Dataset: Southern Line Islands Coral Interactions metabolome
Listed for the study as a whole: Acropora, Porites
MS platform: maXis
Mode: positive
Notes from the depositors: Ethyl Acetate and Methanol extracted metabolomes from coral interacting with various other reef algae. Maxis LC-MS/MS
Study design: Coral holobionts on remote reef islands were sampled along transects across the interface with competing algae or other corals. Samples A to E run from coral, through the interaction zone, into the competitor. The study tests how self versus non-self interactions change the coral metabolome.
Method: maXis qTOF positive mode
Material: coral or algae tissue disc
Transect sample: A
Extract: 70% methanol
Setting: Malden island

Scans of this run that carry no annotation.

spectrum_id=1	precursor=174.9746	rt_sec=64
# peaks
96.041	0.41
106.990	0.46
116.971	0.44
120.940	0.53
120.955	0.53
133.978	0.64
134.070	0.47
136.971	0.40
137.169	0.60
138.954	0.52
140.964	0.65
141.021	0.53
156.963	0.79
157.908	0.24
159.098	0.37
166.955	0.31
174.974	1.00

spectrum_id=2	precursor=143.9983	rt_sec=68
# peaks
61.987	0.19
92.058	0.75
100.957	0.81
110.983	0.98
119.919	1.00
128.935	0.64

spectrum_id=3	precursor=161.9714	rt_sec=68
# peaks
101.960	0.30
115.839	0.11
116.958	0.35
118.964	0.35
120.017	0.17
126.967	0.37
129.053	0.40
132.077	0.27
133.980	0.42
134.938	0.30
144.074	0.43
160.095	1.00

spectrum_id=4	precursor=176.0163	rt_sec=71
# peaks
78.096	0.31
106.990	0.36
116.053	0.33
116.934	0.27
116.973	0.30
118.933	0.34
122.948	0.35
125.004	0.37
134.984	0.27
136.976	0.31
138.948	1.00
139.950	0.28
140.957	0.31
156.963	0.87
158.973	0.40
163.957	0.36
167.957	0.26
170.957	0.26

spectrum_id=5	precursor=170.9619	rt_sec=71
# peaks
115.054	0.46
115.970	0.46
116.936	0.76
116.956	0.53
134.944	1.00
135.095	0.14
136.936	0.38
153.951	0.34

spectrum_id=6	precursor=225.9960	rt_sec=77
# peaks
82.946	0.16
104.956	0.28
116.997	0.38
120.953	0.33
121.114	0.23
126.977	0.27
133.097	0.32
134.938	0.32
135.948	0.14
138.965	1.00
147.119	0.20
155.978	0.25
174.983	0.75
175.146	0.14
179.896	0.23
180.941	0.32
184.965	0.20
194.947	0.18

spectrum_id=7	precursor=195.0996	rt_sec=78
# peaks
64.038	0.06
118.962	0.29
120.949	0.40
134.952	0.18
136.976	0.55
138.946	0.58
152.997	0.49
154.998	0.36
155.899	0.35
156.957	1.00
166.971	0.36
169.078	0.36
174.973	0.99
176.974	0.34

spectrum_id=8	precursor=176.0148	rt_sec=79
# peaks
86.870	0.24
101.948	0.24
106.992	0.25
110.007	0.18
116.976	1.00
117.980	0.19
120.950	0.22
124.973	0.31
128.019	0.26
130.011	0.30
133.927	0.25
133.978	0.32
138.026	0.16
138.949	0.29
139.948	0.29
156.963	0.86
157.971	0.28
174.113	0.24

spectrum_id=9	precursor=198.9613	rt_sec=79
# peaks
74.931	0.24
106.990	0.25
110.935	0.25
120.951	0.23
122.952	0.25
127.940	0.25
128.926	0.24
128.949	0.25
138.959	0.64
140.963	0.26
156.083	0.23
156.963	0.42
157.962	0.44
158.970	0.26
168.076	0.24
174.974	1.00
176.982	0.63
194.997	0.23

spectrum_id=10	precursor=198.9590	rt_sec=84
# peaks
100.955	0.32
120.952	1.00
128.956	0.29
132.971	0.29
134.947	0.39
138.950	0.38
138.970	0.54
140.948	0.29
140.964	0.29
142.935	0.34
142.958	0.34
154.948	0.27
156.967	0.28
158.970	0.34
162.960	0.31
174.972	0.36
175.976	0.30
176.979	0.63

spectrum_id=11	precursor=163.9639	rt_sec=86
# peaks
95.047	0.73
107.077	1.00
130.957	0.98
134.943	0.85
146.064	0.73

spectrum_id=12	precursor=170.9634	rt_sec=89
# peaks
107.962	0.48
116.928	1.00
134.946	0.46
152.948	0.44
153.947	0.28
170.964	0.54

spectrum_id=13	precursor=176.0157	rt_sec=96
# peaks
89.926	0.11
91.064	0.41
106.988	0.37
120.946	0.38
122.945	0.67
138.164	0.33
138.930	0.33
138.953	0.88
139.050	0.15
140.945	0.32
146.967	0.43
148.014	0.38
152.953	0.27
155.986	0.47
156.962	1.00
157.966	0.20
158.963	0.39
168.964	0.26

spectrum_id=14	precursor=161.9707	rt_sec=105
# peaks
108.967	0.30
116.971	0.22
117.057	0.36
119.057	0.49
124.975	0.56
133.024	0.27
144.081	1.00
155.055	0.74
160.099	0.33

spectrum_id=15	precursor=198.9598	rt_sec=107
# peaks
103.957	0.19
116.932	0.26
122.947	0.27
124.999	0.20
128.949	0.16
138.953	1.00
139.005	0.30
139.949	0.32
156.963	0.55
158.970	0.24
161.917	0.17
168.967	0.26
174.975	0.33
176.976	0.25
178.933	0.19

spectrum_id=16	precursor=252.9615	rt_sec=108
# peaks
164.968	0.21
165.899	0.30
169.897	0.28
178.914	0.22
181.013	0.23
182.981	0.26
197.923	0.34
198.925	0.52
199.933	0.27
200.891	0.31
200.928	0.28
208.919	0.26
216.937	0.35
218.938	0.27
234.952	1.00
235.942	0.26
236.948	0.54
237.958	0.21

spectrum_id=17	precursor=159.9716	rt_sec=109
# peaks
94.078	0.26
101.952	0.23
106.992	0.41
113.056	0.20
115.056	0.21
115.961	0.22
116.974	0.65
117.071	0.34
118.975	0.29
126.972	0.26
134.940	0.26
144.080	1.00
144.134	0.05
158.121	0.52

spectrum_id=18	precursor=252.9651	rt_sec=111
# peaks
111.044	0.33
111.116	0.29
143.929	0.41
147.898	0.32
149.064	0.29
149.101	0.33
161.055	0.30
164.973	0.36
171.945	0.43
183.935	0.30
190.946	0.37
198.929	1.00
200.928	0.31
200.947	0.44
216.938	0.74
220.925	0.57
234.951	0.90
236.946	0.35

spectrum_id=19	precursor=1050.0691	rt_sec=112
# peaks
126.030	0.37
126.083	0.06
129.052	1.00
130.015	0.08
226.231	0.04
860.532	0.17
861.957	0.25
913.537	0.23
937.563	0.16
943.930	0.14
975.541	0.12
1005.949	0.31
1026.607	0.17

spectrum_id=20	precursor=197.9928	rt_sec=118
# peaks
113.939	0.38
116.933	0.52
126.970	0.27
134.943	0.28
136.950	0.30
138.950	1.00
140.955	0.28
143.042	0.42
154.951	0.45
156.961	0.39
158.970	0.73
161.907	0.29
170.924	0.33
174.980	0.45
176.987	0.39
177.984	0.34
192.979	0.30
194.914	0.26

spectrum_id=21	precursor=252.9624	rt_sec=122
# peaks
75.977	0.12
135.042	0.15
149.962	0.21
152.078	0.15
162.909	0.18
173.937	0.21
178.907	0.18
191.943	0.12
195.909	0.18
198.928	0.31
200.916	0.14
207.985	0.13
214.931	0.15
216.942	0.26
217.929	0.11
218.948	0.34
234.947	1.00
236.938	0.28

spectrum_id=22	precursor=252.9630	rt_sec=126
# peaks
109.003	0.23
122.950	0.21
123.005	0.26
158.928	0.21
161.017	0.26
163.906	0.24
174.980	0.26
175.961	0.21
177.098	0.30
198.927	0.30
199.933	0.29
200.925	0.22
214.948	0.25
216.940	0.60
218.959	0.22
223.955	0.29
234.952	1.00
236.944	0.21

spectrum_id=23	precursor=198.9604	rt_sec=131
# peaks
106.998	0.33
110.011	0.44
116.945	0.29
116.976	0.33
120.951	0.36
128.940	0.31
138.947	1.00
138.965	0.41
139.950	0.34
148.953	0.32
149.074	0.25
152.953	0.41
156.961	0.64
157.956	0.30
158.959	0.68
162.912	0.31
174.976	0.68
176.982	0.31

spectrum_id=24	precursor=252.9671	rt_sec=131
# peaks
138.958	0.21
165.972	0.32
173.009	0.26
174.917	0.28
174.986	0.18
182.987	0.24
183.917	0.13
195.920	0.31
198.924	0.56
199.930	0.23
213.923	0.36
216.940	0.48
216.943	1.00
217.941	0.59
218.929	0.30
234.951	0.32
235.953	0.30
236.951	0.86

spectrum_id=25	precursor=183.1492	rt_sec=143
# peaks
97.966	0.41
98.961	0.36
106.959	0.47
116.971	0.43
117.976	0.43
122.945	0.34
124.977	0.43
126.972	0.29
130.945	0.47
138.957	0.30
139.957	0.47
141.954	0.35
142.989	0.40
156.975	1.00
163.965	0.49
172.969	0.45
174.938	0.22
174.985	0.40

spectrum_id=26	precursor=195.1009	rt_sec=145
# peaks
95.088	0.53
107.958	0.34
122.945	0.36
124.038	0.39
129.952	0.33
134.942	0.45
138.952	1.00
139.007	0.55
146.972	0.48
152.948	0.42
156.963	0.36
157.969	0.42
162.945	0.42
165.065	0.34
168.068	0.42
174.946	0.33
174.981	0.52
192.984	0.33

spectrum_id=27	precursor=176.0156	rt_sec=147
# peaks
101.952	0.50
106.963	0.53
120.941	0.26
120.956	0.34
123.956	0.38
134.943	0.30
138.955	0.99
139.959	0.52
140.958	0.71
150.975	0.33
151.943	0.29
152.958	0.63
156.959	1.00
156.979	0.15
161.060	0.32

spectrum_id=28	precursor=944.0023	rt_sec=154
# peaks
118.979	0.26
128.932	0.02
307.141	0.09
626.851	0.25
715.660	0.05
748.127	0.16
776.575	0.17
781.602	0.15
796.833	0.16
814.759	0.18
832.316	0.02
833.678	0.17
914.289	0.17
918.814	0.11
943.991	1.00

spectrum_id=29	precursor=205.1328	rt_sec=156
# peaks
97.964	0.46
100.933	0.26
104.960	0.32
115.974	0.40
116.931	0.50
119.088	0.42
120.957	1.00
121.952	0.36
133.983	0.50
135.044	0.34
136.978	0.39
138.963	0.41
156.969	0.23
158.965	0.38
174.986	0.30
176.931	0.37
176.984	0.38
178.925	0.23

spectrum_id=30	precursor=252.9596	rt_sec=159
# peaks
128.965	0.25
130.011	0.36
138.965	0.28
160.896	0.22
163.934	0.29
173.098	0.27
176.934	0.24
183.914	0.29
198.931	1.00
199.930	0.25
200.930	0.25
207.948	0.37
216.898	0.27
216.936	0.53
218.944	0.25
219.935	0.26
234.950	0.54
235.936	0.39

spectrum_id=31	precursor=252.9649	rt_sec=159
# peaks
101.066	0.21
112.917	0.20
115.961	0.26
126.992	0.27
140.919	0.42
155.921	0.20
191.938	0.27
195.105	0.21
198.931	1.00
199.930	0.54
200.925	0.21
209.763	0.28
216.940	0.70
217.947	0.29
234.947	0.70
235.943	0.49
236.944	0.27
237.946	0.25

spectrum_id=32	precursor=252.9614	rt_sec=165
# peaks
138.964	0.48
147.932	0.49
154.936	0.44
156.982	0.47
162.907	0.46
164.966	0.40
171.106	0.45
174.986	0.45
196.947	0.52
198.928	1.00
199.917	0.41
200.931	0.49
208.925	0.49
216.976	0.46
234.948	0.99
234.996	0.43
235.953	0.46
252.960	0.47

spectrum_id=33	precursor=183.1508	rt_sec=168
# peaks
84.955	0.37
98.963	0.40
99.966	0.23
104.958	0.34
116.932	0.39
116.971	0.81
120.952	0.26
124.968	0.55
126.963	0.40
133.982	1.00
138.961	0.41
142.990	0.52
152.951	0.25
156.967	0.28
166.963	0.30
174.986	0.35
178.896	0.27

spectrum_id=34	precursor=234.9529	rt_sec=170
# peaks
116.932	0.43
133.957	0.53
146.960	0.38
148.016	0.44
150.914	0.45
152.916	0.55
152.946	0.60
168.923	0.54
185.930	0.39
186.933	0.44
196.872	0.49
198.926	0.61
199.944	0.42
201.868	0.41
204.954	0.46
212.934	0.61
216.946	1.00
217.932	0.46

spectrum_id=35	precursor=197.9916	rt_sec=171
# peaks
120.954	0.37
122.949	0.87
134.940	0.45
136.971	0.40
138.954	1.00
139.985	0.30
140.960	0.38
152.953	0.38
156.959	0.35
156.979	0.36
158.973	0.47
161.045	0.28
165.797	0.38
168.965	0.39
172.042	0.34
174.973	0.88
175.978	0.32
176.984	0.34

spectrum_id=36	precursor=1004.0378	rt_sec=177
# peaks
123.936	0.42
848.112	0.36
849.231	0.31
926.777	0.31
943.974	1.00
944.034	0.58
944.223	0.09
944.957	0.32
945.022	0.42

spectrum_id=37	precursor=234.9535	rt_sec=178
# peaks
117.070	0.38
120.954	0.88
122.972	0.56
136.918	0.37
146.996	0.43
149.906	0.56
154.933	0.48
156.972	0.48
161.953	0.52
164.904	0.47
168.913	0.48
170.923	0.36
174.988	0.36
198.926	0.39
208.933	0.37
212.919	0.46
216.941	1.00
234.950	0.99

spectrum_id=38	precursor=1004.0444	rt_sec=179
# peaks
145.025	0.47
411.250	0.06
417.311	0.34
693.688	0.19
835.264	0.42
875.131	0.56
882.565	0.46
922.069	0.34
929.663	0.24
939.679	0.21
944.001	1.00
950.950	0.19

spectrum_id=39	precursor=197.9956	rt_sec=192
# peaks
59.003	0.14
107.939	0.23
118.946	0.24
122.950	0.47
126.970	0.22
134.940	0.30
136.973	0.24
138.953	0.28
140.884	0.09
140.959	0.22
141.070	0.31
142.056	0.09
156.960	1.00
158.051	0.10
158.961	0.28
174.970	0.86
176.915	0.23
176.982	0.53

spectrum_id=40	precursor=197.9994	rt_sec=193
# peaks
74.002	0.34
116.930	0.26
117.130	0.30
122.143	0.32
122.957	0.23
123.962	0.36
129.066	0.27
130.977	0.21
134.942	0.24
138.952	1.00
140.185	0.23
140.962	0.53
148.943	0.27
156.961	0.60
158.968	0.43
168.962	0.32
174.982	0.24
177.003	0.27

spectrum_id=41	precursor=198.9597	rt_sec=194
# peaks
106.945	0.43
106.992	0.29
116.975	0.33
117.933	0.33
120.954	0.31
136.941	0.40
138.950	1.00
139.950	0.44
140.015	0.33
140.945	0.39
140.967	0.48
152.953	0.46
156.968	0.51
158.968	0.73
174.973	0.51
174.981	0.29
175.974	0.31
176.987	0.37

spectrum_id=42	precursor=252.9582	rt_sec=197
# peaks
111.055	0.28
134.941	0.38
150.917	0.44
158.931	0.42
166.904	0.37
167.921	0.47
167.962	0.28
182.952	0.36
183.065	0.31
198.923	0.26
198.940	0.74
200.916	0.37
209.930	0.28
216.940	0.81
218.938	0.36
234.945	1.00
236.949	0.32
237.792	0.27

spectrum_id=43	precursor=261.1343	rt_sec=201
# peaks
109.032	0.44
112.055	0.50
117.149	0.23
120.082	0.55
139.007	0.50
177.949	0.14
178.917	0.45
198.928	0.51
200.992	0.32
201.922	0.44
205.995	0.38
216.933	0.49
230.940	0.30
234.957	1.00
235.945	0.37
236.942	0.56
252.961	0.58
254.949	0.37

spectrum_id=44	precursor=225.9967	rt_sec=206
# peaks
72.088	0.44
75.091	0.43
98.967	0.37
114.962	0.33
120.954	0.38
128.985	0.36
130.061	0.42
138.962	1.00
144.964	0.46
149.033	0.37
150.963	0.37
156.971	0.38
156.990	0.45
172.078	0.35
174.986	0.39
175.985	0.34
194.910	0.45
214.919	0.36

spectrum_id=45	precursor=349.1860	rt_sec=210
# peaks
134.945	0.25
177.159	0.27
198.049	0.29
205.130	0.17
216.018	0.03
241.196	0.07
246.023	0.24
248.875	0.30
248.919	0.17
276.902	0.29
279.035	0.17
312.927	0.13
319.094	0.24
330.880	0.20
349.185	1.00

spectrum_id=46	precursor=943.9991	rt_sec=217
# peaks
623.056	0.25
690.745	0.11
724.977	0.10
756.633	0.17
766.657	0.15
767.655	0.24
845.286	0.24
887.943	0.16
892.884	0.29
944.005	1.00

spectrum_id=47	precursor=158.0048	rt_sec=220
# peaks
64.049	0.43
97.958	0.16
98.096	0.48
106.992	0.40
111.088	0.42
113.970	0.57
115.052	0.37
116.929	0.44
124.971	1.00
134.977	0.53
138.950	0.62
143.075	0.59
154.065	0.33

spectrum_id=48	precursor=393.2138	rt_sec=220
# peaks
97.992	0.32
149.023	0.47
150.028	0.16
155.105	0.23
189.991	0.23
196.975	0.21
271.100	0.21
285.170	0.18
293.890	0.26
300.895	0.18
307.131	0.19
307.895	0.23
348.835	0.16
353.816	0.18
358.364	0.18
358.873	0.17
359.888	0.19
393.212	1.00

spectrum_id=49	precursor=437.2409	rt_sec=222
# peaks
102.056	0.86
147.076	1.00
196.055	0.66
215.176	0.72
230.031	0.78
232.907	0.78
274.843	0.84
286.075	1.00
288.213	0.64
307.253	0.74
310.847	0.80
332.867	0.66
358.820	1.00
368.884	0.70
379.192	0.68
379.929	0.72
391.838	0.96
435.318	0.72

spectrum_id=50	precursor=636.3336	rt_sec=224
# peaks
111.902	0.22
122.097	0.17
129.103	0.24
135.049	0.16
214.115	0.17
226.117	0.18
358.187	0.18
436.864	0.19
462.981	0.21
491.946	0.22
527.351	0.20
528.815	0.18
552.789	0.26
571.132	0.24
571.775	0.21
576.295	0.18
615.138	0.18
636.341	1.00

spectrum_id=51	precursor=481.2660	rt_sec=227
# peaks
116.069	0.25
156.060	0.19
170.139	0.26
185.101	0.16
212.995	0.17
238.081	0.24
240.097	0.19
304.830	0.15
337.177	0.19
337.915	0.14
360.337	0.25
367.376	0.29
374.833	0.19
380.868	0.22
382.918	0.27
402.903	0.19
419.118	0.15
481.261	1.00

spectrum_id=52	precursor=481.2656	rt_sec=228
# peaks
104.006	0.13
143.021	0.09
281.993	0.11
292.936	0.11
299.819	0.13
318.998	0.12
322.835	0.10
343.998	0.11
349.356	0.11
368.346	0.10
399.829	0.11
418.150	0.10
424.908	0.11
425.680	0.10
449.201	0.11
464.867	0.16
479.241	0.10
481.261	1.00

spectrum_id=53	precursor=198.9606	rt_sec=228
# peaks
96.945	0.35
98.096	0.36
104.000	0.34
110.013	0.39
116.933	0.36
117.929	0.22
120.954	0.52
138.951	0.54
148.943	0.33
152.039	0.24
152.951	0.29
156.973	0.29
157.978	0.25
158.972	0.31
167.960	0.27
174.973	1.00
176.982	0.28
177.971	0.29

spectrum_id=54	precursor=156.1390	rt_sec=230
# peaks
45.031	0.29
88.949	0.43
91.052	0.38
113.056	0.06
115.970	0.43
116.979	0.32
120.948	0.47
126.945	0.16
133.979	1.00
134.936	0.39

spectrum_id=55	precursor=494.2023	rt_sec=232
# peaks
115.052	0.73
138.049	0.55
157.054	0.54
196.146	0.64
198.974	0.55
233.105	0.63
279.102	0.60
301.137	0.73
309.168	0.54
319.346	0.55
325.170	0.54
340.077	0.63
394.999	1.00
401.378	0.76
419.216	0.64
428.839	0.60
448.804	0.67
468.849	0.67

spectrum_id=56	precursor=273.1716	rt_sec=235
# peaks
102.969	0.82
107.966	0.98
116.932	1.00
118.968	0.75
123.084	0.80
124.005	0.89
136.950	0.65
139.816	0.65
142.020	0.73
160.908	0.67
169.091	0.85
188.930	0.95
195.920	0.73
198.021	0.75
198.928	0.82
217.040	0.89
234.951	0.85
252.971	0.82

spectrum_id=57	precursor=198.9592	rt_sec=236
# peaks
105.068	0.20
116.977	0.44
120.952	0.36
120.978	0.22
122.950	0.27
123.045	0.20
134.940	0.23
138.950	0.54
139.948	0.28
139.969	0.24
140.957	1.00
157.972	0.24
158.970	0.29
159.938	0.24
174.974	0.55
176.990	0.22
178.978	0.25
196.908	0.21

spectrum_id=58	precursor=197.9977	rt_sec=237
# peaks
112.989	0.38
113.943	0.34
116.936	0.34
116.975	0.42
118.927	0.36
120.951	0.62
122.000	0.34
122.945	0.38
127.931	0.35
138.958	0.52
140.958	0.70
141.975	0.73
156.963	0.64
158.968	1.00
166.965	0.37
169.076	0.36
174.983	0.73
180.919	0.35

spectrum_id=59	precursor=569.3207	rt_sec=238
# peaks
102.054	0.15
174.983	0.14
212.151	0.17
263.131	0.21
293.164	0.19
327.024	0.16
345.250	0.15
372.163	0.16
385.161	0.13
388.896	0.13
398.953	0.15
425.794	0.21
438.779	0.16
450.277	0.16
478.826	0.14
499.234	0.13
518.431	0.14
569.316	1.00

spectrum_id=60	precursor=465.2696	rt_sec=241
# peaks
135.116	0.47
166.108	0.61
205.008	0.55
213.169	0.45
232.000	0.47
241.190	0.42
245.085	0.45
265.133	0.49
271.120	0.52
279.119	0.40
286.081	0.53
332.221	0.43
333.830	0.49
336.311	0.40
341.253	0.48
351.178	0.43
392.831	0.45
465.267	1.00

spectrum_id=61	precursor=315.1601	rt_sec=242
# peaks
108.849	0.61
123.109	0.87
140.964	0.69
156.909	0.67
173.124	0.81
178.118	0.94
230.907	0.59
231.912	0.80
234.953	0.69
250.914	0.76
258.899	0.76
270.933	0.67
274.932	1.00
276.911	0.87
277.920	0.80
294.928	0.76
313.343	0.81
315.156	0.65

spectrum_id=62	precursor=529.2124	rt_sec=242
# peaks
136.078	0.55
193.247	0.37
232.094	0.36
233.102	0.44
298.968	0.39
299.895	0.43
320.953	0.38
321.119	1.00
322.127	0.38
338.142	0.43
350.421	0.55
368.834	0.40
368.899	0.45
372.862	0.36
468.160	0.38
474.061	0.50
484.195	0.38
527.392	0.57

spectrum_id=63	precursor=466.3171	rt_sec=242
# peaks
107.968	0.68
108.045	0.67
158.091	0.82
171.113	0.70
189.125	0.67
213.163	1.00
229.156	0.73
275.959	0.72
283.100	0.75
288.257	0.92
320.165	0.73
335.333	0.75
337.251	0.68
340.856	0.72
358.903	0.68
412.277	0.72
428.847	0.72
443.189	0.73

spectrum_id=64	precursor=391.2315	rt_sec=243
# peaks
149.023	0.97
163.117	0.46
199.182	0.39
262.073	0.43
285.176	0.39
290.831	0.38
300.781	0.38
300.853	0.45
340.389	0.38
342.880	0.42
344.958	0.46
345.135	0.36
346.894	0.37
349.687	0.40
354.868	0.37
388.884	0.36
389.175	0.44
391.234	1.00

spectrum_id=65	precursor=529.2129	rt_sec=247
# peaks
136.077	0.38
209.898	0.10
244.278	0.11
249.124	0.10
277.132	0.17
292.144	0.13
303.067	0.10
303.137	0.11
321.122	1.00
322.130	0.42
338.150	0.36
339.162	0.11
356.881	0.10
369.171	0.10
395.173	0.18
440.187	0.10
484.189	0.15
502.227	0.18

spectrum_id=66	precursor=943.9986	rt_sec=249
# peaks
135.001	0.32
273.106	0.26
339.223	0.43
443.210	0.29
641.784	0.23
722.032	0.54
740.168	0.17
770.083	0.30
787.367	0.31
804.458	0.33
808.630	0.31
869.201	0.12
921.006	0.11
941.425	0.30
943.988	1.00

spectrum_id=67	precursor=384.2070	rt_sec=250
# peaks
123.040	0.11
131.087	0.12
141.014	0.13
145.949	0.12
156.136	0.12
166.085	0.12
178.121	0.17
183.146	0.13
205.130	1.00
241.044	0.15
307.885	0.15
310.910	0.12
323.368	0.15
323.880	0.12
333.965	0.12
354.921	0.13
382.264	0.11
384.203	0.41

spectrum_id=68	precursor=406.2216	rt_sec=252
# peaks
155.092	0.49
177.109	0.40
222.119	0.33
223.959	0.57
313.357	0.33
323.225	0.35
334.092	0.40
340.989	0.50
341.250	0.27
352.937	0.38
360.239	0.26
364.897	0.32
367.857	0.28
376.145	0.49
377.361	0.47
391.196	0.34
403.326	0.34
406.216	1.00

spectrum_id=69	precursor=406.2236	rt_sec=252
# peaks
103.856	0.76
129.098	0.68
133.086	0.68
217.932	0.79
219.080	0.65
219.209	0.61
237.096	0.62
254.125	0.85
292.864	1.00
314.013	0.59
340.382	0.76
349.870	0.70
358.835	0.86
359.880	0.64
365.106	0.62
368.976	0.73
379.805	0.65
404.218	0.98

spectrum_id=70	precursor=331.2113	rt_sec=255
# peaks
108.043	0.13
128.042	0.08
136.043	0.15
161.958	0.09
168.980	0.11
172.933	0.11
183.900	0.12
185.906	0.15
221.988	0.10
246.192	0.11
249.966	0.12
250.924	0.10
273.152	0.09
277.830	0.12
280.887	0.09
290.895	0.15
329.192	0.11
331.207	1.00

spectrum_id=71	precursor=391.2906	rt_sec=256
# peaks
133.017	0.40
138.035	0.29
149.021	1.00
149.040	0.63
193.020	0.61
206.001	0.40
208.954	0.37
224.841	0.27
231.097	0.32
244.107	0.49
255.879	0.26
278.839	0.33
289.146	0.28
290.864	0.38
290.905	0.43
291.133	0.33
305.135	0.45
389.241	0.41

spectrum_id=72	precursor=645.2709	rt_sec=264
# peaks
120.071	0.21
244.135	0.23
256.130	0.20
344.773	0.20
350.041	0.20
359.959	0.21
370.135	0.24
446.232	0.18
446.375	0.21
453.552	0.24
481.784	0.21
516.995	0.18
526.241	0.19
550.853	0.20
570.499	0.16
577.212	0.22
581.271	1.00
583.517	0.17

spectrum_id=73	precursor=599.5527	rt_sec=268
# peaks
105.054	0.10
140.144	0.08
169.099	0.10
220.047	0.10
279.142	0.08
330.116	0.07
344.141	0.09
387.006	0.08
398.241	0.08
439.505	0.07
447.915	0.09
460.414	0.08
461.418	0.07
462.419	0.09
556.167	0.08
556.204	0.09
596.750	0.10
599.547	1.00

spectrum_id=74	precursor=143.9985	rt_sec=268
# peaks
83.216	0.30
116.930	1.00
129.963	0.40
133.980	0.66
